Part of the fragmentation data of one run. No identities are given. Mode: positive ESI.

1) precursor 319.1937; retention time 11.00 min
319.1922 [100] | 163.1445 [23] | 109.1019 [23] | 95.0847 [19] | 105.0681 [17] | 119.0850 [16] | 137.0618 [15] | 123.1225 [15] | 143.1059 [14] | 137.1232 [13] | 261.1325 [13] | 175.1494 [13] | 159.1201 [11] | 159.0549 [11] | 259.1025 [10] | 110.9782 [10] | 125.0955 [10] | 252.2700 [10]

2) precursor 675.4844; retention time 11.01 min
337.2050 [100] | 319.1924 [87] | 339.2174 [52] | 321.2076 [44] | 338.2068 [29] | 320.1979 [19] | 675.4841 [19] | 393.2379 [15] | 393.2731 [15] | 395.2492 [11] | 356.2213 [11] | 340.2265 [10] | 398.2410 [10] | 390.2980 [10] | 341.2115 [9] | 313.1981 [9] | 369.2362 [9] | 388.7426 [8]

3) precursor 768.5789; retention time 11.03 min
184.0724 [100] | 709.5038 [49] | 627.5329 [46] | 768.5754 [41] | 146.9821 [38] | 563.5340 [35] | 710.5195 [34] | 564.5502 [31] | 204.0822 [23] | 629.5474 [18] | 506.3655 [16] | 585.5251 [14] | 337.1987 [14] | 319.1908 [14] | 203.1781 [12] | 367.1935 [12] | 707.4882 [11] | 363.2164 [11]

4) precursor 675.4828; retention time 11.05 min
337.2050 [100] | 319.1932 [90] | 339.2192 [40] | 338.2068 [32] | 320.1962 [31] | 395.2469 [25] | 321.2070 [22] | 357.2268 [20] | 399.2971 [17] | 675.4775 [17] | 355.2231 [16] | 322.2309 [16] | 478.3339 [14] | 184.0686 [14] | 323.2201 [13] | 369.2121 [13] | 576.5002 [13] | 303.2189 [13]

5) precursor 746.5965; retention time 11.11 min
184.0724 [100] | 603.5284 [19] | 605.5449 [18] | 604.5407 [14] | 746.6005 [10] | 506.3602 [8] | 606.5432 [6] | 185.0781 [6] | 577.5207 [5] | 379.2798 [5] | 123.1171 [5] | 247.2359 [4] | 426.3160 [4] | 239.2267 [4] | 308.2922 [4] | 264.2762 [4] | 468.2483 [4] | 267.2626 [4]

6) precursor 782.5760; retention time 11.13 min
184.0724 [100] | 146.9808 [14] | 641.5857 [9] | 782.5647 [7] | 721.4723 [6] | 780.5477 [5] | 597.4857 [5] | 642.5837 [4] | 185.0744 [3] | 722.4744 [3] | 723.4849 [3] | 598.4867 [3] | 599.5020 [3] | 725.5063 [3] | 601.5170 [3] | 639.5647 [3] | 125.0007 [2] | 121.0969 [2]

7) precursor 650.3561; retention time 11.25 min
339.2197 [100] | 261.0292 [94] | 345.2059 [89] | 321.2095 [85] | 650.3543 [82] | 310.1573 [80] | 186.0754 [73] | 467.7892 [71] | 313.1688 [62] | 468.3000 [57] | 279.0341 [55] | 204.0857 [55] | 366.1372 [54] | 329.1766 [52] | 168.0629 [52] | 311.1625 [47] | 488.8019 [45] | 312.1660 [44]

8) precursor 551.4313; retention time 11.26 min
313.2012 [100] | 331.2138 [73] | 295.1937 [62] | 314.2077 [28] | 506.3582 [22] | 296.1933 [19] | 257.2469 [19] | 332.2160 [16] | 411.3834 [15] | 345.2075 [13] | 349.2283 [10] | 507.3617 [9] | 264.2612 [9] | 410.3174 [8] | 124.9975 [8] | 343.1945 [8] | 359.2430 [8] | 142.0222 [7]

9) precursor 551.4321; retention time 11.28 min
313.2039 [100] | 331.2130 [78] | 295.1935 [69] | 426.3081 [20] | 332.2220 [19] | 257.2450 [18] | 275.2546 [18] | 425.3092 [16] | 343.1976 [14] | 478.3238 [14] | 314.2069 [13] | 184.0703 [12] | 507.3428 [12] | 367.1938 [11] | 345.2120 [11] | 369.2195 [11] | 319.1939 [11] | 506.3675 [10]

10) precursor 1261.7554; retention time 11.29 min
366.1385 [100] | 204.0858 [45] | 186.0760 [28] | 367.1429 [20] | 205.0873 [8] | 138.0542 [8] | 572.5198 [8] | 368.1411 [6] | 126.0546 [4] | 144.0627 [3] | 184.0715 [3] | 168.0660 [3] | 187.0763 [3] | 554.5065 [2] | 573.5287 [2] | 145.0685 [2] | 528.1923 [2] | 536.5087 [2]

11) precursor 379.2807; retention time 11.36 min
313.2038 [100] | 295.1938 [92] | 331.2131 [57] | 379.2788 [30] | 349.2231 [21] | 332.2271 [18] | 296.1942 [16] | 184.0760 [15] | 126.0411 [13] | 311.1909 [13] | 272.1605 [12] | 156.9983 [12] | 167.8399 [12] | 280.2179 [12] | 303.2224 [11] | 165.1640 [11] | 120.9807 [10] | 137.1294 [10]

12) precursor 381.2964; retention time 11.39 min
295.1924 [100] | 331.2115 [69] | 313.2061 [58] | 314.2108 [26] | 296.1977 [24] | 184.0714 [24] | 381.2965 [23] | 133.0972 [21] | 264.2640 [20] | 209.0845 [19] | 334.2064 [16] | 297.2370 [15] | 323.2322 [15] | 300.2079 [15] | 360.2462 [15] | 319.1956 [14] | 349.2331 [13] | 343.2093 [12]

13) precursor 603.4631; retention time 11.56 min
339.2189 [100] | 321.2096 [73] | 357.2279 [33] | 322.2147 [23] | 340.2224 [22] | 337.2076 [18] | 319.1951 [11] | 358.2360 [7] | 323.2135 [6] | 338.2083 [5] | 265.2476 [5] | 543.3618 [4] | 601.4460 [4] | 341.2344 [4] | 600.4393 [4] | 544.3808 [3] | 339.4164 [3] | 252.0961 [3]

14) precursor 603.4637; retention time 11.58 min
339.2201 [100] | 321.2096 [58] | 357.2295 [25] | 340.2215 [20] | 543.3754 [13] | 322.2118 [12] | 337.2043 [12] | 323.2051 [9] | 320.1990 [7] | 319.1903 [6] | 341.2213 [6] | 104.1066 [5] | 339.0117 [4] | 338.2121 [4] | 213.9313 [3] | 326.8686 [3] | 136.9191 [3] | 506.3512 [3]

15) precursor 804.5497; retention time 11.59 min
184.0726 [100] | 146.9813 [69] | 625.5121 [55] | 749.5057 [51] | 623.5023 [21] | 804.5571 [20] | 603.5334 [19] | 621.4806 [12] | 745.4780 [12] | 624.4979 [11] | 665.5899 [11] | 747.4886 [10] | 601.5176 [9] | 666.5747 [7] | 748.4934 [7] | 465.2439 [7] | 746.4805 [7] | 622.4828 [6]

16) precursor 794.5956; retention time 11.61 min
184.0728 [100] | 794.5998 [29] | 185.0757 [20] | 606.5465 [20] | 735.5240 [18] | 611.5105 [16] | 146.9823 [15] | 737.5004 [15] | 736.5386 [13] | 655.5518 [12] | 611.4470 [11] | 502.3181 [9] | 653.5482 [8] | 607.5522 [8] | 482.3253 [7] | 354.2877 [7] | 657.5648 [7] | 654.5461 [6]

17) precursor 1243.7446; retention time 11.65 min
366.1384 [100] | 204.0853 [63] | 186.0747 [41] | 367.1422 [19] | 138.0499 [11] | 144.0638 [11] | 168.0645 [9] | 205.0895 [9] | 536.5016 [7] | 126.0539 [6] | 519.4884 [6] | 518.4965 [5] | 368.1428 [5] | 264.2672 [4] | 184.0732 [4] | 481.2156 [3] | 1225.7285 [3] | 366.0770 [3]

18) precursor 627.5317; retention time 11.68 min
136.9235 [100] | 523.2698 [59] | 177.9478 [42] | 343.1921 [38] | 541.2883 [36] | 542.2758 [34] | 154.9314 [34] | 624.0372 [32] | 627.5260 [32] | 341.2989 [31] | 213.9649 [24] | 625.4579 [22] | 505.2633 [21] | 172.9396 [20] | 195.9589 [20] | 320.1992 [19] | 365.2425 [19] | 511.4735 [18]

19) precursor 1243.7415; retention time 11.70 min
366.1388 [100] | 204.0854 [57] | 186.0767 [22] | 367.1426 [19] | 168.0648 [8] | 811.5993 [8] | 187.0798 [7] | 184.0708 [7] | 536.5173 [6] | 264.2704 [6] | 205.1009 [5] | 126.0521 [5] | 252.2698 [5] | 144.0609 [5] | 244.7931 [4] | 138.0531 [4] | 256.9635 [4] | 325.2081 [4]

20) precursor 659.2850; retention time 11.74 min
659.2855 [100] | 347.2220 [7] | 464.3332 [5] | 305.2307 [4] | 264.2644 [4] | 280.0774 [3] | 339.2058 [3] | 239.1250 [3] | 245.1110 [3] | 237.0552 [3] | 641.7865 [3] | 242.0887 [3] | 247.9422 [3] | 260.0835 [3] | 307.2383 [3] | 167.0351 [3] | 348.1825 [3] | 399.2940 [3]

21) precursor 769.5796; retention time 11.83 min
184.0726 [100] | 627.5307 [25] | 709.5079 [25] | 195.0002 [24] | 710.5150 [24] | 769.5854 [23] | 564.5389 [14] | 630.5389 [13] | 563.5316 [12] | 341.3008 [12] | 342.3029 [12] | 146.9810 [11] | 629.5425 [11] | 204.0872 [9] | 185.0719 [9] | 767.4457 [9] | 506.3484 [8] | 631.5586 [8]

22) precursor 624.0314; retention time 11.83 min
622.0291 [100] | 540.0057 [11] | 477.9897 [7] | 558.0193 [5] | 393.9692 [3] | 455.9859 [3] | 624.0318 [3] | 415.9709 [2] | 475.9944 [2] | 413.9754 [2] | 331.9538 [2] | 351.9577 [2] | 541.0066 [2] | 478.9891 [1] | 311.9443 [1] | 269.9353 [1] | 414.9688 [1] | 191.9610 [1]

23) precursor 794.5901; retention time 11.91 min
184.0729 [100] | 185.0744 [22] | 794.5942 [15] | 606.5524 [15] | 146.9807 [13] | 735.5311 [11] | 605.5472 [11] | 589.5411 [10] | 653.5383 [10] | 736.5251 [9] | 655.5657 [8] | 607.5469 [7] | 654.5608 [7] | 617.4697 [6] | 656.5662 [6] | 590.5673 [6] | 138.0562 [6] | 613.5148 [6]

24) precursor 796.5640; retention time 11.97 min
184.0721 [100] | 146.9800 [16] | 737.4704 [12] | 613.4763 [10] | 794.5905 [8] | 655.5667 [8] | 614.4791 [7] | 735.5095 [5] | 796.5605 [5] | 612.4564 [5] | 185.0808 [5] | 124.9983 [4] | 735.5405 [4] | 319.1934 [4] | 611.4871 [3] | 611.5353 [3] | 592.6035 [3] | 651.5421 [3]

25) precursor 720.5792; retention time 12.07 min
184.0731 [100] | 540.4872 [14] | 664.4710 [11] | 185.0755 [11] | 541.4846 [6] | 282.2760 [6] | 506.3552 [5] | 268.2556 [5] | 300.2806 [4] | 146.9784 [4] | 359.2480 [4] | 579.5310 [4] | 251.2451 [3] | 665.4590 [3] | 264.2751 [3] | 558.5054 [3] | 616.2958 [3] | 124.9997 [3]

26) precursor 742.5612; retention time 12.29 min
184.0726 [100] | 603.5300 [64] | 604.5372 [17] | 742.5601 [16] | 605.5410 [15] | 683.4891 [14] | 682.4869 [12] | 684.4838 [12] | 537.5251 [11] | 560.5000 [11] | 146.9809 [9] | 558.4963 [8] | 601.5158 [8] | 123.1178 [6] | 109.0988 [6] | 306.2800 [6] | 144.0687 [6] | 263.2369 [6]

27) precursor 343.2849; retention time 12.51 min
184.0725 [100] | 264.2678 [86] | 124.9998 [49] | 265.2693 [11] | 185.0772 [8] | 98.9856 [7] | 126.0044 [5] | 341.2674 [4] | 97.1023 [3] | 261.7678 [3] | 91.0551 [3] | 104.1011 [3] | 257.2635 [3] | 108.0806 [3] | 180.9258 [3] | 110.0972 [3] | 266.3085 [3] | 264.1405 [3]

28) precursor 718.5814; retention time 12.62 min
184.0722 [100] | 538.5169 [17] | 300.2885 [10] | 556.5220 [9] | 282.2766 [9] | 264.2684 [9] | 539.5236 [8] | 557.5258 [8] | 185.0756 [7] | 265.2522 [5] | 576.4995 [4] | 318.3012 [4] | 124.9994 [3] | 283.2823 [3] | 542.4897 [3] | 109.0990 [3] | 247.2369 [3] | 521.5118 [3]

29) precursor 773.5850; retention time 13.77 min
184.0729 [100] | 385.2729 [16] | 629.5440 [14] | 630.5490 [9] | 185.0772 [7] | 628.5345 [4] | 773.5801 [4] | 186.0757 [3] | 386.2802 [3] | 133.1011 [3] | 631.5558 [2] | 341.3018 [2] | 342.3069 [2] | 635.5329 [2] | 392.2927 [2] | 124.9990 [2] | 770.5859 [2] | 627.5384 [2]

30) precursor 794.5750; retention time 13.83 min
184.0721 [100] | 651.5311 [37] | 653.5493 [35] | 652.5327 [15] | 654.5509 [12] | 185.0770 [6] | 655.5614 [5] | 124.9985 [5] | 356.2918 [5] | 341.3060 [5] | 95.0842 [4] | 267.2664 [3] | 792.5354 [3] | 105.0682 [3] | 387.2824 [3] | 91.0600 [3] | 656.5623 [3] | 342.3091 [3]

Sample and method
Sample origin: Mus musculus
Acquired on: maXis
Preparation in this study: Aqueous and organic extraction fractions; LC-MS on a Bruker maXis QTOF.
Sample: extract: aqueous
Title: Mouse dataset
MassIVE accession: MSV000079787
